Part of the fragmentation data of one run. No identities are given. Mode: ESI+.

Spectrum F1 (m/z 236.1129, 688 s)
**VERY STRONG [over 50%]** 122.0943	106.0674	107.0751
**STRONG [15 to 50%]** 73.0297	218.1099	190.0807	55.9399	160.0844	131.0458	162.0519	159.0656	132.9712
**MEDIUM [4 to 15%]** 120.0761	57.0718

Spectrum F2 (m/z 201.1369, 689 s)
**VERY STRONG [over 50%]** 56.9445	97.9674
**STRONG [15 to 50%]** 55.9381	141.9621	100.9242	105.0756	100.9691
**MEDIUM [4 to 15%]** 103.0515	105.0669	77.0415	72.9357

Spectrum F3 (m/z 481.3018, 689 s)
**VERY STRONG [over 50%]** 241.1528
**STRONG [15 to 50%]** 321.1343
**MEDIUM [4 to 15%]** 153.1390
**WEAK [up to 4%]** 283.1584

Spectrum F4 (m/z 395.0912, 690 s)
**VERY STRONG [over 50%]** 349.0867
**STRONG [15 to 50%]** 150.9809	243.0436
**MEDIUM [4 to 15%]** 242.0334	349.0685	258.0248	158.1027	257.0317
**WEAK [up to 4%]** 140.9190	242.0490	200.0331

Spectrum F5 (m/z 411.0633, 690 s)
**VERY STRONG [over 50%]** 365.0570
**STRONG [15 to 50%]** 272.9976	411.0637	259.0114	176.0120
**MEDIUM [4 to 15%]** 383.0663	166.9588	258.0203	231.0281	162.9868	194.9664	365.0883	246.0040
**WEAK [up to 4%]** 82.9503

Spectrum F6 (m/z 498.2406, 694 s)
**VERY STRONG [over 50%]** 414.2037	221.1243
**STRONG [15 to 50%]** 269.1552	452.1867	453.3518	249.1214	251.1331	297.1513	480.1522	279.1278
**MEDIUM [4 to 15%]** 399.1194	233.1262	213.1099	315.1588

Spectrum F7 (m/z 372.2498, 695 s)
**VERY STRONG [over 50%]** 267.9966
**STRONG [15 to 50%]** 356.0641	251.9635	73.0490	250.9607	213.1609	266.0184	249.9867	86.0979
**MEDIUM [4 to 15%]** 148.0646	282.0518	267.0037	223.9391	179.9627

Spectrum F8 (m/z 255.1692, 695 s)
**VERY STRONG [over 50%]** 195.0879	156.1393
**STRONG [15 to 50%]** 182.0866	149.9070	251.0657	132.9037	194.1173	255.1689
**MEDIUM [4 to 15%]** 189.0688	70.0692	128.0479	250.9293	107.0794	57.0751

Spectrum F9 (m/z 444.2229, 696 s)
**VERY STRONG [over 50%]** 196.0727	143.0700
**STRONG [15 to 50%]** 158.0981	167.0812
**MEDIUM [4 to 15%]** 86.0953

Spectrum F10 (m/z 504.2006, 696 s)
**VERY STRONG [over 50%]** 504.2036
**MEDIUM [4 to 15%]** 440.2191	339.0982	486.1822	459.2071

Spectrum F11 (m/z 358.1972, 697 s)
**VERY STRONG [over 50%]** 140.0651	84.0427	72.0846	146.1198
**STRONG [15 to 50%]** 214.0853	341.0942	176.0988	185.0924	72.9406
**MEDIUM [4 to 15%]** 246.0871	228.0914	55.0600	203.1053	157.0784

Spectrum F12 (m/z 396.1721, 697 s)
**VERY STRONG [over 50%]** 396.1709
**STRONG [15 to 50%]** 248.9479
**MEDIUM [4 to 15%]** 210.0501	144.0803
**WEAK [up to 4%]** 176.1147

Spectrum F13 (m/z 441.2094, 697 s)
**VERY STRONG [over 50%]** 441.2052
**MEDIUM [4 to 15%]** 423.1328	179.0485	179.0834

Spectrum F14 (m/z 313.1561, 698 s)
**VERY STRONG [over 50%]** 156.0787	267.1553
**STRONG [15 to 50%]** 267.1407	214.0831	91.0578
**MEDIUM [4 to 15%]** 147.0907	70.0701	196.0695	141.0682	86.0966	169.0872	156.8918	126.0442
**WEAK [up to 4%]** 196.0778

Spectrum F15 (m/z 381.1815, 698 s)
**VERY STRONG [over 50%]** 184.0975	183.0896	293.1347	157.0867
**STRONG [15 to 50%]** 381.1853	363.1617	293.1167	142.0589	172.0740
**MEDIUM [4 to 15%]** 156.0779	168.0739	235.0621

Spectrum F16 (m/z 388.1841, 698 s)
**VERY STRONG [over 50%]** 355.0703	267.0026
**STRONG [15 to 50%]** 281.0487	265.0167	73.0480	241.1174	250.9695
**MEDIUM [4 to 15%]** 188.0618	129.0575	371.0842	248.9934	111.0414	133.0135	71.0873

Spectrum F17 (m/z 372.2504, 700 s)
**VERY STRONG [over 50%]** 267.9979	356.0656	251.9678
**STRONG [15 to 50%]** 266.9965	73.0487
**MEDIUM [4 to 15%]** 250.9684	336.1793	74.0483	282.0549	213.1653	192.9764	152.0649	241.1596	205.0224

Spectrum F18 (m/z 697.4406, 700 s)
**VERY STRONG [over 50%]** 680.3987
**STRONG [15 to 50%]** 680.4298	147.1012	203.1287
**MEDIUM [4 to 15%]** 367.2218	680.4620	131.0749

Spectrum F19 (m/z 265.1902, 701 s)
**VERY STRONG [over 50%]** 265.1914
**STRONG [15 to 50%]** 151.1216	150.1160	149.1058
**MEDIUM [4 to 15%]** 177.1421
**WEAK [up to 4%]** 221.1963	174.9837	145.0808	135.0971	110.9784	98.9762	109.0736	69.0386	163.1282

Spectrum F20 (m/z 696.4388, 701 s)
**VERY STRONG [over 50%]** 679.3954
**STRONG [15 to 50%]** 147.1028	367.2426	587.3439
**MEDIUM [4 to 15%]** 295.1667	203.1286	75.0475	185.1136	73.0702
**WEAK [up to 4%]** 679.3704

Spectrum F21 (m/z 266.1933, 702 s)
**VERY STRONG [over 50%]** 266.1910
**STRONG [15 to 50%]** 151.1192	222.1301	206.0919	152.1281
**MEDIUM [4 to 15%]** 136.0945	209.0308	167.0720	164.1192	144.9133	150.1088	84.9610	223.1451	195.1095

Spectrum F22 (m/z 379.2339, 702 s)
**VERY STRONG [over 50%]** 236.1733	379.2350	151.0867
**STRONG [15 to 50%]** 361.1859	123.0900	289.1110	268.1144	259.1302
**MEDIUM [4 to 15%]** 232.0935	204.9569	361.1638	120.0816	333.0649	298.1173

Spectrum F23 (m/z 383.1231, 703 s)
**VERY STRONG [over 50%]** 217.0586
**STRONG [15 to 50%]** 235.0769	383.1272	200.0546
**MEDIUM [4 to 15%]** 207.0006	103.0559	65.0375
**WEAK [up to 4%]** 96.0669	365.1145

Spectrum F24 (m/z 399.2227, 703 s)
**VERY STRONG [over 50%]** 353.2217	86.0979
**STRONG [15 to 50%]** 335.2228	399.2237	381.2075	171.1120	116.0735	335.1093
**MEDIUM [4 to 15%]** 240.1237	168.0787	353.2469	72.0844	240.1451	69.0737

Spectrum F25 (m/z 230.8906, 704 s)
**VERY STRONG [over 50%]** 203.0694
**STRONG [15 to 50%]** 175.0794	72.9393
**MEDIUM [4 to 15%]** 163.0345	135.0437	55.9426	174.0626

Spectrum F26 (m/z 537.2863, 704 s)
**VERY STRONG [over 50%]** 537.2888
**STRONG [15 to 50%]** 282.0534
**MEDIUM [4 to 15%]** 520.1608	326.9699	281.0381	327.9667	520.1028	519.1555
**WEAK [up to 4%]** 265.0212	73.0509	416.0373	221.0882	504.1144	266.0192

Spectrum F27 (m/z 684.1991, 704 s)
**VERY STRONG [over 50%]** 684.1905	429.0983	341.0223
**STRONG [15 to 50%]** 281.0545	429.0826	266.9985	400.9914
**MEDIUM [4 to 15%]** 355.0564	355.0855	147.0686	341.0033
**WEAK [up to 4%]** 73.0455

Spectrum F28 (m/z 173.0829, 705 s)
**VERY STRONG [over 50%]** 90.9028
**STRONG [15 to 50%]** 173.0816	55.9352
**MEDIUM [4 to 15%]** 88.0138	90.9755	72.9359	71.0600
**WEAK [up to 4%]** 131.9316	69.0462

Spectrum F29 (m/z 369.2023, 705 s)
**VERY STRONG [over 50%]** 369.1991	310.1533
**STRONG [15 to 50%]** 351.1117	129.0720	168.0857	155.0820	196.0729	158.0910	352.1756	156.0823	287.0965
**MEDIUM [4 to 15%]** 222.1154	335.1519	157.0918

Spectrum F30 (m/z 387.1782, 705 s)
**VERY STRONG [over 50%]** 387.1779
**STRONG [15 to 50%]** 341.1088	269.1086
**MEDIUM [4 to 15%]** 269.1230	169.0810	241.0930	144.0770
**WEAK [up to 4%]** 341.1245

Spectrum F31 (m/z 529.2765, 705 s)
**VERY STRONG [over 50%]** 172.1040
**STRONG [15 to 50%]** 529.2837	283.0380	301.0510	511.2354	86.0972	414.1143
**MEDIUM [4 to 15%]** 414.1330	186.0249
**WEAK [up to 4%]** 70.0674	138.0922

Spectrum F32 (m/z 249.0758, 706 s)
**VERY STRONG [over 50%]** 203.0688
**STRONG [15 to 50%]** 175.0741	231.0652
**MEDIUM [4 to 15%]** 135.0454	77.0421	202.0640	160.0532
**WEAK [up to 4%]** 79.0562	131.0470

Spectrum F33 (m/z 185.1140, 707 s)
**VERY STRONG [over 50%]** 144.0838	168.0767
**STRONG [15 to 50%]** 98.9604	167.0740	169.0808	144.0755	57.9384	115.0564	91.0536	143.0738	58.9468
**MEDIUM [4 to 15%]** 55.0601	170.0867	72.9395

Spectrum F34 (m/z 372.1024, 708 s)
**VERY STRONG [over 50%]** 267.9986
**STRONG [15 to 50%]** 266.9973	73.0488	251.9709	249.9858	356.0622	266.0139	372.0977
**MEDIUM [4 to 15%]** 222.9332	354.1736	74.0500	251.9588	356.0847	223.9454

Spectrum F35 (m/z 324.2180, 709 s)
**VERY STRONG [over 50%]** 149.1068	149.0222	279.0895
**STRONG [15 to 50%]** 278.1865	201.0498	307.1748	252.0748	221.1214	307.1142	147.0941	134.0835	124.0754
**MEDIUM [4 to 15%]** 175.0813	122.0940

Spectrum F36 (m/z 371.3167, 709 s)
**VERY STRONG [over 50%]** 267.0009	250.9669
**STRONG [15 to 50%]** 355.0703	73.0478	281.0479
**MEDIUM [4 to 15%]** 248.9868	222.9359	178.9666	207.0291	265.0246	248.9961	133.0168	129.0540	111.0457

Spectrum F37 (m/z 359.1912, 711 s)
**VERY STRONG [over 50%]** 359.1955
**STRONG [15 to 50%]** 221.0797	281.1378	299.8389
**MEDIUM [4 to 15%]** 212.1109	203.0682	70.0678
**WEAK [up to 4%]** 185.0541	166.0921

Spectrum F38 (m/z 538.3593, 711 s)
**VERY STRONG [over 50%]** 213.1229
**STRONG [15 to 50%]** 538.3585	283.0435	282.0570	281.0539	326.2093
**MEDIUM [4 to 15%]** 213.1618	283.0648	70.0701	326.2455	185.1664	116.0734	505.1033	86.0940

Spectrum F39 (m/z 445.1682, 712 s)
**VERY STRONG [over 50%]** 341.0158
**STRONG [15 to 50%]** 207.0298	427.1798	231.1161
**MEDIUM [4 to 15%]** 231.0989	147.0616	73.0472

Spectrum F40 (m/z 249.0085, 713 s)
**VERY STRONG [over 50%]** 113.9655	72.9376	91.0550	208.0292
**STRONG [15 to 50%]** 203.0641	163.9920	119.0891	145.8628
**MEDIUM [4 to 15%]** 119.0793	55.9527	68.9354	161.0564	133.0657	84.9585

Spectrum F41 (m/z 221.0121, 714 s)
**VERY STRONG [over 50%]** 175.0039
**STRONG [15 to 50%]** 84.9617	133.0001	175.0651	144.9922	56.9720	67.9389	119.0884	65.0426
**MEDIUM [4 to 15%]** 91.0542	79.0570	71.9514	160.9812	149.0975

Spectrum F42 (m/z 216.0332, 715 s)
**VERY STRONG [over 50%]** 198.1063
**STRONG [15 to 50%]** 126.0857	198.0934	132.9916	72.9352	103.0509
**MEDIUM [4 to 15%]** 56.9658	92.8989	71.0534

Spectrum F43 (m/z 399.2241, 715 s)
**VERY STRONG [over 50%]** 86.0980	353.2160
**STRONG [15 to 50%]** 268.1272	399.2205	381.2182	353.1977	175.0162	363.1215	286.1371	240.1285	212.1395	116.0731
**MEDIUM [4 to 15%]** 69.0778	180.0867

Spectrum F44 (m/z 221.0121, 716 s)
**VERY STRONG [over 50%]** 132.9946	175.0762	84.9623
**STRONG [15 to 50%]** 56.9673	162.0690	160.9928	175.0018	160.0535	193.1392	131.0220	125.0623	203.1072	105.0757
**MEDIUM [4 to 15%]** 71.9556

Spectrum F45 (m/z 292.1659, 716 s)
**VERY STRONG [over 50%]** 246.1635	292.1639
**STRONG [15 to 50%]** 190.1035	160.9050	150.1013
**MEDIUM [4 to 15%]** 162.9838	79.0569	133.0803	246.1147	91.0562	190.9975	162.0510
**WEAK [up to 4%]** 135.0985	133.0734

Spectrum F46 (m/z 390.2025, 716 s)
**VERY STRONG [over 50%]** 390.2026
**MEDIUM [4 to 15%]** 267.0016	372.1577	357.0625	269.0015	73.0518	162.0546	250.9772	121.0671	127.0898
**WEAK [up to 4%]** 357.0825	268.9884	252.9619

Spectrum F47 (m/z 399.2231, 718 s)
**VERY STRONG [over 50%]** 399.2234	183.0935
**STRONG [15 to 50%]** 86.0984	353.2263	296.1664
**MEDIUM [4 to 15%]** 279.1419	211.0917	353.2053	325.1644	240.1331

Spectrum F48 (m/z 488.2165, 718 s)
**VERY STRONG [over 50%]** 488.2141
**STRONG [15 to 50%]** 175.0902	127.0871	203.0924	399.1673	371.1759	417.1788
**MEDIUM [4 to 15%]** 172.1141
**WEAK [up to 4%]** 104.0577

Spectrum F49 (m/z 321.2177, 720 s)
**VERY STRONG [over 50%]** 94.0647
**STRONG [15 to 50%]** 275.1976	74.0202
**MEDIUM [4 to 15%]** 143.8576	141.0648	69.0701

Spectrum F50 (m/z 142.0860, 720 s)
**VERY STRONG [over 50%]** 56.9436	55.9370
**STRONG [15 to 50%]** 72.9381	71.9304
**MEDIUM [4 to 15%]** 82.9418	70.0705

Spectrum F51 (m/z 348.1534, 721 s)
**VERY STRONG [over 50%]** 330.1262	231.1130	72.0832
**STRONG [15 to 50%]** 120.0754
**MEDIUM [4 to 15%]** 56.0503

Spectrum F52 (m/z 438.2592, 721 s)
**VERY STRONG [over 50%]** 136.0757
**MEDIUM [4 to 15%]** 230.0757	72.0826

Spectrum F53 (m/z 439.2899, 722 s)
**VERY STRONG [over 50%]** 211.1405	183.1458	324.2310
**STRONG [15 to 50%]** 70.0681	379.1656	229.1574	116.0739
**MEDIUM [4 to 15%]** 86.1006
**WEAK [up to 4%]** 170.0880

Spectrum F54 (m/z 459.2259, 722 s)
**VERY STRONG [over 50%]** 298.1896	185.1090	158.0961	257.1101	168.0811	441.1598
**STRONG [15 to 50%]** 196.0746	143.0747	442.1638	285.1092	156.0801
**MEDIUM [4 to 15%]** 377.0581	144.0824	247.1322

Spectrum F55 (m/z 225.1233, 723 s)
**VERY STRONG [over 50%]** 209.0303	192.9991
**STRONG [15 to 50%]** 225.1237	211.0083
**MEDIUM [4 to 15%]** 191.0072	101.9485	207.0308	77.0400	137.9569

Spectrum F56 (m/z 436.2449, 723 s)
**VERY STRONG [over 50%]** 225.1600
**STRONG [15 to 50%]** 149.0243	253.1518	130.0851
**MEDIUM [4 to 15%]** 243.1640	120.0830	112.0744	114.0921

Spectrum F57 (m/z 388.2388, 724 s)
**VERY STRONG [over 50%]** 355.0698	266.9986
**STRONG [15 to 50%]** 281.0561	250.9704	149.0235	73.0485
**MEDIUM [4 to 15%]** 268.9746	343.1342	111.0404	144.0836	250.9573	129.0518	193.0509
**WEAK [up to 4%]** 133.0144

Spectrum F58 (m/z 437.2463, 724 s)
**VERY STRONG [over 50%]** 437.2481
**STRONG [15 to 50%]** 419.2621	225.1702
**MEDIUM [4 to 15%]** 279.0627	149.0252

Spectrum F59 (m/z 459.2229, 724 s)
**VERY STRONG [over 50%]** 459.2266	298.1930	441.1849
**STRONG [15 to 50%]** 158.0946
**MEDIUM [4 to 15%]** 442.1859	170.0971	298.1721	185.1096

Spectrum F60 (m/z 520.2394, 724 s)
**VERY STRONG [over 50%]** 173.1279
**STRONG [15 to 50%]** 201.1275	128.1062	436.3013	282.0514	373.1931	466.2957	474.2205	277.1787
**MEDIUM [4 to 15%]** 274.1160	419.1941	230.1358	72.0837	456.1894

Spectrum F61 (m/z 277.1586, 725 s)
**VERY STRONG [over 50%]** 146.1181	72.0828	104.0530	61.0130	56.0536	229.1588
**STRONG [15 to 50%]** 203.1227	158.1021
**MEDIUM [4 to 15%]** 74.0627	55.0567	232.0963	154.0640	144.1107	143.0673

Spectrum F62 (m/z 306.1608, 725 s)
**VERY STRONG [over 50%]** 220.1008	289.1259	231.0995	219.0866	274.1100
**STRONG [15 to 50%]** 277.1285	235.1179	193.0871	263.1081	115.0558	261.1308	235.1297	163.0829	233.1210

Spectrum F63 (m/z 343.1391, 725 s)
**VERY STRONG [over 50%]** 149.0200
**STRONG [15 to 50%]** 185.0548	325.1481
**MEDIUM [4 to 15%]** 251.1471	101.0252	184.9531	184.9694
**WEAK [up to 4%]** 143.0850

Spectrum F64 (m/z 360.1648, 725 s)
**VERY STRONG [over 50%]** 149.0231
**STRONG [15 to 50%]** 89.0617	343.1132
**MEDIUM [4 to 15%]** 242.1073
**WEAK [up to 4%]** 121.0298	342.1271

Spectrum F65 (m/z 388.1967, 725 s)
**VERY STRONG [over 50%]** 355.0750	266.9973
**STRONG [15 to 50%]** 250.9644	129.0538	248.9881	251.1051	101.0584	73.0467
**MEDIUM [4 to 15%]** 147.0667	371.1031	149.0225	215.1376	370.1634	281.0505

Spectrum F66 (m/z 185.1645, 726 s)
**VERY STRONG [over 50%]** 169.0719	144.0837
**STRONG [15 to 50%]** 57.9386	143.0764	115.0574	142.0612	168.0836	89.0390	82.0665	144.0701	113.0304
**MEDIUM [4 to 15%]** 98.9662	166.0675	167.0778

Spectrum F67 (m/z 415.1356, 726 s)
**VERY STRONG [over 50%]** 415.1327
**STRONG [15 to 50%]** 251.1122	397.1818
**MEDIUM [4 to 15%]** 156.0635	283.1360	213.1572	161.9900	351.1261	168.0804

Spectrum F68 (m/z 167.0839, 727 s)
**VERY STRONG [over 50%]** 84.9598
**STRONG [15 to 50%]** 56.9674	71.9547
**MEDIUM [4 to 15%]** 81.9598	81.9966	109.9969	55.9597	67.0548	65.9695
**WEAK [up to 4%]** 133.0127

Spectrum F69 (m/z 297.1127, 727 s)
**VERY STRONG [over 50%]** 281.0534	248.9867	265.0202
**STRONG [15 to 50%]** 205.0143	251.1037	191.0007	220.9620
**MEDIUM [4 to 15%]** 207.0322	179.0014	297.1136	281.0323	73.0478	84.9663	192.9773

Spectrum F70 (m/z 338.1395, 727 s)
**VERY STRONG [over 50%]** 251.1064	297.1126
**STRONG [15 to 50%]** 269.1153	84.9622
**MEDIUM [4 to 15%]** 315.1240	150.9869	233.0941	278.1509	150.0217	249.0958
**WEAK [up to 4%]** 209.0704	208.0473	179.0512	152.0405

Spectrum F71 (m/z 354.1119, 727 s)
**VERY STRONG [over 50%]** 269.0967	313.0817
**STRONG [15 to 50%]** 267.0879	225.0325	313.0653	211.1830	168.9691	180.0080
**MEDIUM [4 to 15%]** 169.0407	285.0851	153.0968	287.1137	211.0093	140.0145

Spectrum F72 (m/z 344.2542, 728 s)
**VERY STRONG [over 50%]** 185.1655	86.0971	72.0825
**STRONG [15 to 50%]** 213.1610	327.0773	225.0296	303.0558
**MEDIUM [4 to 15%]** 327.0921	303.0381	231.1612	298.1853	167.1531	267.0810	168.0602

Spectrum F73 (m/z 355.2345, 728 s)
**VERY STRONG [over 50%]** 197.1275	86.0973	266.9952
**STRONG [15 to 50%]** 84.0432	270.0959	131.1169	178.9682	166.0729	251.1001	250.9459	222.9373	213.0222
**MEDIUM [4 to 15%]** 241.0884	225.1140

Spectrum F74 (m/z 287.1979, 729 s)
**VERY STRONG [over 50%]** 70.0683	100.0772	72.0813	82.0683	160.1299	144.0794
**STRONG [15 to 50%]** 111.0005	154.0622	209.8742	167.0646	160.1424
**MEDIUM [4 to 15%]** 86.0978

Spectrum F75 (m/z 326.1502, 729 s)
**VERY STRONG [over 50%]** 201.1042	158.0558
**STRONG [15 to 50%]** 144.0793	130.0603	156.0793	166.0683
**MEDIUM [4 to 15%]** 97.0799	70.0695	113.0705	157.0766

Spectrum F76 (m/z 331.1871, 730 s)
**VERY STRONG [over 50%]** 313.0278
**STRONG [15 to 50%]** 98.9849	198.0949	126.0941
**MEDIUM [4 to 15%]** 313.2284	172.0916	156.0744	195.0471	72.0799	72.0889	295.0317	241.0488	144.0988	129.8626

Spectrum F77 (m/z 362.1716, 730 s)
**VERY STRONG [over 50%]** 286.0903	158.0988	362.1706	188.0308
**STRONG [15 to 50%]** 216.0576	197.1073	283.0966	159.0655	240.9722	182.9834
**MEDIUM [4 to 15%]** 120.0784	274.0940	268.1523	198.0903

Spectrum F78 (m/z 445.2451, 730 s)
**VERY STRONG [over 50%]** 158.0944	298.1920	185.1040	168.0774	326.1849	324.9795	196.0709	341.0045
**STRONG [15 to 50%]** 143.0699	341.0280	147.0618	270.1459	156.0770	207.0325

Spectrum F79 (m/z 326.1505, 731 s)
**VERY STRONG [over 50%]** 201.1016	155.0817
**STRONG [15 to 50%]** 183.0818	70.0655	158.0624	113.0696	237.0940
**MEDIUM [4 to 15%]** 176.8834	158.0491	86.0991

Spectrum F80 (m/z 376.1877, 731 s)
**VERY STRONG [over 50%]** 183.1456	70.0686
**STRONG [15 to 50%]** 211.1436	144.0802	172.1109	120.0859	86.0982	216.1324
**MEDIUM [4 to 15%]** 217.1299	187.0820	332.1614	114.0868	130.0549	217.1419

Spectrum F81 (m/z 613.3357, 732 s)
**VERY STRONG [over 50%]** 613.3277
**STRONG [15 to 50%]** 358.0595	357.0605
**MEDIUM [4 to 15%]** 403.9859	282.0553	268.9926	222.0869	266.9993
**WEAK [up to 4%]** 356.0592	356.0859

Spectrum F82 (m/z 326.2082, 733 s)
**VERY STRONG [over 50%]** 113.0731	96.0685	169.0748
**STRONG [15 to 50%]** 180.0791	160.0353	280.1020	280.1209	55.9426
**MEDIUM [4 to 15%]** 298.1195	266.8851	181.0785

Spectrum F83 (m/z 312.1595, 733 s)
**VERY STRONG [over 50%]** 223.0984	250.1210
**STRONG [15 to 50%]** 222.0859	268.1321	194.0882
**MEDIUM [4 to 15%]** 178.9003	248.0993	232.9230	195.0941	182.0275	181.0900	180.0792	167.0829	180.0669

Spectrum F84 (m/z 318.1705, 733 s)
**VERY STRONG [over 50%]** 272.1819	300.1593	318.1686	159.0955
**STRONG [15 to 50%]** 143.0682	238.1185	180.1003	198.0894	167.0711	160.0985	145.0827	256.1436	240.1111	212.1026

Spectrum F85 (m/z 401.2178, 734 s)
**VERY STRONG [over 50%]** 144.0798	185.1087
**STRONG [15 to 50%]** 171.0897	401.2139	168.0795	158.0966	284.1794	196.0729	158.0909	192.8883	177.0233
**MEDIUM [4 to 15%]** 199.0808	326.1843	281.1614

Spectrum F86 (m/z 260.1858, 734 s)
**VERY STRONG [over 50%]** 72.0824
**STRONG [15 to 50%]** 55.0570	118.0849
**MEDIUM [4 to 15%]** 97.0997

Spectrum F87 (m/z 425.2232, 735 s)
**VERY STRONG [over 50%]** 183.0944	282.1663	215.1390
**STRONG [15 to 50%]** 211.0833	144.8606	121.0571
**MEDIUM [4 to 15%]** 182.0960	144.0845

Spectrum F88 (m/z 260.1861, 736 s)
**VERY STRONG [over 50%]** 72.0825
**STRONG [15 to 50%]** 118.0863	55.0580
**MEDIUM [4 to 15%]** 57.0591	125.0965

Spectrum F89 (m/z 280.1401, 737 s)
**VERY STRONG [over 50%]** 149.0241	150.0269
**STRONG [15 to 50%]** 234.1358	202.0496
**MEDIUM [4 to 15%]** 135.0267	201.0401	65.0420	57.0730	121.0306	198.0707	164.0524	164.0650	77.0435	135.0428

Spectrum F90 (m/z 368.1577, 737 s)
**VERY STRONG [over 50%]** 350.1382
**STRONG [15 to 50%]** 156.8964	193.0570
**MEDIUM [4 to 15%]** 121.0633

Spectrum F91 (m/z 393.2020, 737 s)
**VERY STRONG [over 50%]** 86.0989	184.1315	182.0809
**STRONG [15 to 50%]** 200.1487	165.0534	150.0219	375.1902	99.0423	113.0627	166.1253	141.1069	120.0840	261.1402	99.0505

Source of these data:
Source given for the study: vinegar
Acquired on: Agilent 5977B,  TripleTOF5600
Material: commercial vinegar
Title: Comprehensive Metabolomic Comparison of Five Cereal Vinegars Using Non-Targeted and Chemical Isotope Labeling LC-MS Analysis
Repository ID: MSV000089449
